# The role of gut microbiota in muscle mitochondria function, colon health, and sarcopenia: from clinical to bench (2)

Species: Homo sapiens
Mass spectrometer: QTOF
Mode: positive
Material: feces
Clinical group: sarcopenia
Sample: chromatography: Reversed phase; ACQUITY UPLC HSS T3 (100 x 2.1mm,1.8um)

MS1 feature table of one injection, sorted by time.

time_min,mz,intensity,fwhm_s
1.89,115.954,2.8e2,4
1.89,214.107,2.7e2,2
1.89,387.125,7.8e2,5
1.89,205.098,6.4e2,9
1.89,260.128,6.3e2,6
1.89,235.107,6.2e2,10
1.89,162.091,5.4e2,3
1.89,254.140,4.9e2,7
1.89,137.045,4.6e2,2
1.89,183.111,4.0e2,6
1.89,153.979,3.9e2,84
1.89,189.992,3.8e2,4
1.89,237.088,3.7e2,4
1.89,308.119,3.7e2,9
1.89,169.096,3.5e2,3
1.89,325.141,3.1e2,7
1.89,182.117,2.9e2,2
1.90,166.072,1.3e3,2
1.90,222.075,6.6e2,5
1.90,299.196,5.5e2,5
1.90,299.121,5.0e2,2
1.90,322.165,4.1e2,4
1.90,310.129,3.8e2,19
1.90,217.038,3.6e2,7
1.90,248.128,3.6e2,8
1.90,197.079,3.5e2,5
1.90,163.095,3.4e2,2
1.90,96.962,3.2e2,8
1.90,352.144,3.1e2,4
1.90,336.153,3.1e2,5
1.90,326.126,2.7e2,2
1.90,204.066,2.7e2,5
1.91,281.149,1.3e3,5
1.91,249.125,1.1e3,6
1.91,180.978,1.1e3,131
1.91,53.020,6.8e2,62
1.91,359.192,6.2e2,4
1.91,266.138,4.4e2,5
1.91,331.196,4.3e2,2
1.91,371.189,4.1e2,11
1.91,298.128,3.5e2,5
1.91,291.135,2.9e2,5
1.91,340.147,2.9e2,7
1.92,142.976,1.0e3,105
1.92,266.107,9.7e2,3
1.92,236.128,7.2e2,13
1.92,308.167,7.1e2,2
1.92,282.151,7.1e2,2
1.92,337.140,6.6e2,5
1.92,136.075,3.2e2,9
1.92,115.951,3.1e2,8
1.92,272.160,2.4e2,3
1.93,238.117,1.6e3,2
1.93,290.171,1.0e3,3
1.93,277.126,9.9e2,3
1.93,258.217,8.4e2,4
1.93,255.143,8.0e2,3
1.93,350.170,6.2e2,5
1.93,312.150,4.3e2,3
1.94,136.112,8.9e2,20
1.94,187.180,4.1e2,2
1.94,83.050,4.0e2,13
1.94,230.117,3.3e2,5
1.94,233.128,3.1e2,2
1.94,326.170,2.8e2,3
1.94,218.118,6.0e2,15
1.94,98.962,4.4e2,4
1.94,283.128,4.2e2,14
1.94,317.181,4.1e2,5
1.94,295.011,4.0e2,2
1.94,229.986,3.9e2,4
1.94,173.129,3.7e2,2
1.94,111.011,3.2e2,4
1.95,237.124,1.3e3,6
1.95,69.516,1.1e3,4
1.95,213.007,9.0e2,4
1.95,138.023,8.3e2,4
1.95,200.107,8.3e2,4
1.95,201.018,8.2e2,4
1.95,300.086,8.2e2,2
1.95,252.122,7.4e2,8
1.95,372.098,6.5e2,2
1.95,312.077,6.4e2,2
1.95,221.128,5.2e2,10
1.95,399.156,5.1e2,2
1.95,55.054,4.8e2,3
1.95,187.087,4.5e2,28
1.95,90.029,3.7e2,2
1.95,356.032,3.1e2,3
1.96,214.016,1.5e3,4
1.96,264.132,1.3e3,3
1.96,182.066,8.0e2,3
1.96,274.175,6.7e2,4
1.96,72.045,5.6e2,3
1.96,280.047,5.6e2,4
1.96,313.084,4.3e2,2
1.96,396.180,4.0e2,2
1.96,119.050,3.5e2,2
1.96,336.147,3.5e2,6
1.96,391.155,2.8e2,5
1.97,220.096,1.1e3,8
1.97,292.155,8.7e2,8
1.97,242.112,6.6e2,3
1.97,237.097,6.5e2,4
1.97,208.079,5.4e2,5
1.97,112.991,5.0e2,6
1.97,282.192,3.9e2,3
1.97,187.977,3.4e2,2
1.98,84.081,9.8e2,6
1.98,143.118,5.9e2,4
1.98,126.091,5.8e2,2
1.98,144.066,3.5e2,3
1.98,255.085,3.5e2,9
1.98,296.156,3.4e2,4
1.99,260.160,7.7e2,6
1.99,184.108,4.3e2,2
1.99,238.143,3.8e2,7
1.99,339.157,3.7e2,21
1.99,220.133,3.7e2,8
1.99,142.954,3.7e2,12
1.99,243.171,3.5e2,5
1.99,289.123,2.7e2,4
1.99,214.108,2.5e2,3
1.99,307.165,5.8e2,9
1.99,332.149,3.8e2,3
1.99,159.993,3.4e2,2
1.99,246.113,2.6e2,4
2.00,278.139,9.9e2,6
2.00,208.133,9.8e2,5
2.00,448.204,7.9e2,5
2.00,282.143,7.6e2,5
2.00,341.206,6.3e2,4
2.00,481.188,5.9e2,5
2.00,280.155,5.7e2,9
2.00,164.053,4.1e2,10
2.00,273.143,3.9e2,3
2.00,253.153,3.7e2,6
2.00,310.131,2.8e2,2
2.01,279.135,1.3e3,9
2.01,274.107,1.3e3,4
2.01,238.108,1.1e3,6
2.01,142.123,8.5e2,3
2.01,201.196,7.9e2,4
2.01,159.150,7.0e2,3
2.01,250.107,6.3e2,18
2.01,341.136,5.4e2,4
2.01,209.092,4.3e2,2
2.01,288.123,4.2e2,5
2.01,244.097,3.7e2,4
2.01,223.144,3.5e2,14
2.02,118.086,6.1e2,5
2.02,332.217,5.1e2,3
2.02,294.095,3.3e2,2
2.02,170.996,2.6e2,2
2.03,207.113,1.0e3,4
2.03,142.086,8.1e2,4
2.03,86.061,7.0e2,6
2.03,297.145,5.7e2,7
2.03,261.143,4.9e2,3
2.03,257.150,4.6e2,6
2.03,190.050,4.6e2,6
2.03,249.084,4.2e2,5
2.03,263.139,3.7e2,11
2.03,101.060,3.4e2,2
2.04,102.969,9.0e2,97
2.04,232.154,4.3e2,4
2.04,393.201,4.1e2,3
2.04,281.112,8.9e2,5
2.04,96.044,4.5e2,3
2.04,364.188,3.9e2,2
2.04,260.127,3.6e2,4
2.05,90.056,7.0e2,3
2.05,184.096,6.7e2,5
2.05,401.188,5.6e2,2
2.05,304.119,4.9e2,51
2.05,245.100,3.8e2,2
2.05,325.139,3.5e2,6
2.05,275.140,3.2e2,10
2.06,258.067,1.6e3,3
2.06,202.107,1.2e3,4
2.06,236.092,7.2e2,7
2.06,359.265,5.3e2,5
2.06,266.146,5.0e2,6
2.06,126.091,4.6e2,2
2.06,349.175,4.6e2,5
2.06,185.165,4.5e2,4
2.06,259.108,4.4e2,7
2.06,206.092,4.3e2,2
2.06,279.170,4.2e2,4
2.06,212.091,3.8e2,8
2.06,351.156,3.4e2,4
2.06,308.115,3.2e2,6
2.06,192.124,3.2e2,3
2.06,245.186,2.7e2,4
2.07,262.108,6.7e2,9
2.07,280.118,6.5e2,8
2.07,276.126,5.8e2,12
2.07,237.160,5.4e2,5
2.07,144.102,5.4e2,3
2.07,244.164,4.4e2,4
2.07,193.133,4.2e2,4
2.07,222.075,4.0e2,6
2.07,232.132,4.0e2,5
2.07,96.962,3.6e2,7
2.07,251.974,3.5e2,6
2.07,115.953,2.9e2,16
2.07,225.122,2.4e2,2
2.08,244.238,1.2e3,4
2.08,81.033,7.6e2,16
2.08,146.060,7.6e2,4
2.08,252.127,5.0e2,3
2.08,333.146,3.6e2,15
2.08,365.134,2.9e2,3
2.09,269.186,7.6e2,6
2.09,320.148,4.2e2,9
2.09,181.086,3.4e2,11
2.09,215.138,3.4e2,6
2.09,265.155,3.3e2,5
2.09,113.060,3.3e2,7
2.09,395.185,2.6e2,3
2.09,380.135,2.5e2,4
2.09,187.064,1.2e3,106
2.09,290.139,9.0e2,16
2.09,293.185,7.6e2,4
2.09,255.134,6.4e2,4
2.09,327.155,4.5e2,16
2.09,290.103,4.3e2,6
2.09,298.128,4.0e2,7
2.09,219.113,3.7e2,18
2.09,210.160,3.6e2,2
2.10,204.068,9.5e2,3
2.10,259.079,8.5e2,5
2.10,189.026,7.9e2,3
2.10,302.207,6.8e2,5
2.10,194.081,4.6e2,9
2.10,266.110,4.4e2,2
2.10,251.102,4.3e2,11
2.10,366.163,3.9e2,5
2.10,322.129,3.9e2,13
2.10,137.061,3.3e2,2
2.10,286.127,3.2e2,7
2.10,199.097,3.2e2,5
2.10,382.152,3.2e2,3
2.10,350.164,2.9e2,6
2.10,328.140,2.8e2,3
2.11,248.128,4.8e2,15
2.11,453.179,3.5e2,2
2.12,234.076,5.4e2,6
2.12,266.142,3.6e2,3
2.12,352.141,3.4e2,4
2.13,325.175,8.7e2,4
2.13,467.209,8.5e2,14
2.14,256.964,1.0e3,164
2.14,311.073,1.0e3,3
2.14,293.150,7.5e2,24
2.14,256.190,6.8e2,3
2.14,418.242,5.0e2,2
2.14,85.029,4.6e2,8
2.14,306.136,4.6e2,18
2.14,257.098,4.5e2,2
2.14,250.143,4.1e2,26
2.14,238.143,4.0e2,5
2.14,296.113,3.5e2,6
2.14,100.973,3.3e2,10
2.14,101.008,2.8e2,6
2.14,327.047,2.8e2,2
2.14,260.094,7.8e2,6
2.14,283.166,7.7e2,3
2.14,127.039,7.6e2,4
2.14,334.184,6.4e2,4
2.14,239.140,5.8e2,3
2.14,294.136,5.5e2,17
2.14,277.155,5.4e2,10
2.14,192.102,5.1e2,4
2.14,363.191,5.0e2,3
2.14,206.081,4.9e2,4
2.14,400.201,4.7e2,3
2.14,271.080,3.7e2,3
2.14,191.022,3.6e2,10
2.14,310.130,3.6e2,14
2.15,256.127,4.6e2,3
2.15,336.151,4.1e2,14
2.15,266.103,4.1e2,6
2.15,280.124,4.0e2,5
2.15,337.142,3.6e2,9
2.15,285.145,3.2e2,6
2.15,228.133,3.0e2,3
2.16,260.128,5.0e2,10
2.16,235.113,4.6e2,3
2.16,323.196,4.4e2,3
2.16,268.119,4.1e2,10
2.16,372.165,3.4e2,8
2.16,183.102,2.7e2,7
2.17,185.103,8.0e2,3
2.17,206.118,5.7e2,14
2.17,332.218,5.6e2,4
2.17,307.137,4.7e2,4
2.17,280.154,4.3e2,5
2.17,142.049,4.1e2,4
2.17,170.080,3.4e2,2
2.17,305.120,3.2e2,3
2.18,238.071,1.3e3,5
2.18,253.152,1.1e3,4
2.18,473.105,8.4e2,4
2.18,223.107,5.0e2,4
2.18,240.085,5.0e2,8
2.18,235.080,4.2e2,2
2.18,239.090,3.6e2,10
2.18,180.138,3.5e2,4
2.18,417.138,3.3e2,5
2.18,197.080,3.1e2,8
2.18,269.114,2.7e2,3
2.19,72.081,1.1e3,6
2.19,173.165,6.7e2,3
2.19,265.155,4.2e2,5
2.19,387.271,3.7e2,3
2.19,278.141,3.3e2,11
2.19,217.038,3.0e2,5
2.19,211.098,2.6e2,4
2.19,258.217,2.5e2,3
2.19,260.053,5.8e2,4
2.19,365.709,5.5e2,3
2.19,458.134,5.1e2,9
2.19,367.148,3.5e2,7
2.19,192.138,3.4e2,8
2.19,132.958,3.2e2,6
2.19,293.113,2.7e2,3
2.20,290.196,9.9e2,3
2.20,116.071,9.7e2,18
2.20,315.191,7.8e2,5
2.20,282.121,6.9e2,6
2.20,228.160,6.0e2,5
2.20,343.197,5.5e2,3
2.20,304.186,5.2e2,5
2.20,329.149,5.0e2,4
2.20,331.197,4.5e2,3
2.20,297.094,3.8e2,4
2.20,155.070,3.8e2,5
2.20,255.086,3.4e2,8
2.20,221.092,3.4e2,6
2.20,303.135,3.4e2,13
2.21,293.185,1.1e3,4
2.21,228.069,7.8e2,4
2.21,541.245,6.3e2,12
2.21,172.988,6.0e2,5
2.21,247.110,5.6e2,32
2.21,289.121,4.8e2,17
2.21,305.151,4.6e2,15
2.21,262.144,4.1e2,8
2.21,215.092,4.0e2,7
2.21,459.145,3.9e2,11
2.21,347.125,3.7e2,3
2.21,198.077,3.4e2,2
2.21,219.112,3.2e2,4
2.21,141.091,3.1e2,4
2.21,331.132,3.1e2,6
2.22,387.126,1.3e3,3
2.22,203.139,9.7e2,4
2.22,184.079,6.3e2,4
2.22,194.038,5.8e2,4
2.22,274.177,4.6e2,2
2.22,252.123,4.4e2,10
2.22,338.124,4.4e2,11
2.22,287.196,3.9e2,3
2.22,213.122,3.9e2,4
2.22,196.144,3.9e2,2
2.22,165.133,3.5e2,8
2.22,148.112,3.2e2,3
2.22,326.162,2.7e2,4
2.23,276.130,9.6e2,4
2.23,131.930,7.3e2,81
2.23,228.101,7.1e2,6
2.23,349.140,4.6e2,5
2.23,277.118,4.5e2,21
2.23,384.222,4.4e2,2
2.23,406.203,4.1e2,3
2.23,270.191,3.6e2,3
2.24,237.124,1.2e3,4
2.24,195.112,1.1e3,3
2.24,302.207,6.5e2,5
2.24,281.150,5.1e2,14
2.24,273.217,4.4e2,7
2.24,159.993,4.2e2,47
2.24,264.125,3.2e2,5
2.24,259.109,3.0e2,3
2.24,125.059,2.3e2,3
2.24,288.192,5.9e2,3
2.24,343.223,4.9e2,2
2.24,202.106,4.9e2,3
2.24,199.095,3.9e2,4
2.24,308.154,3.5e2,12
2.24,381.211,2.9e2,3
2.24,335.162,2.5e2,5
2.25,250.094,1.0e3,2
2.25,258.112,8.3e2,4
2.25,184.096,8.3e2,2
2.25,112.075,6.8e2,3
2.25,292.120,6.6e2,10
2.25,239.175,5.7e2,4
2.25,234.122,4.3e2,3
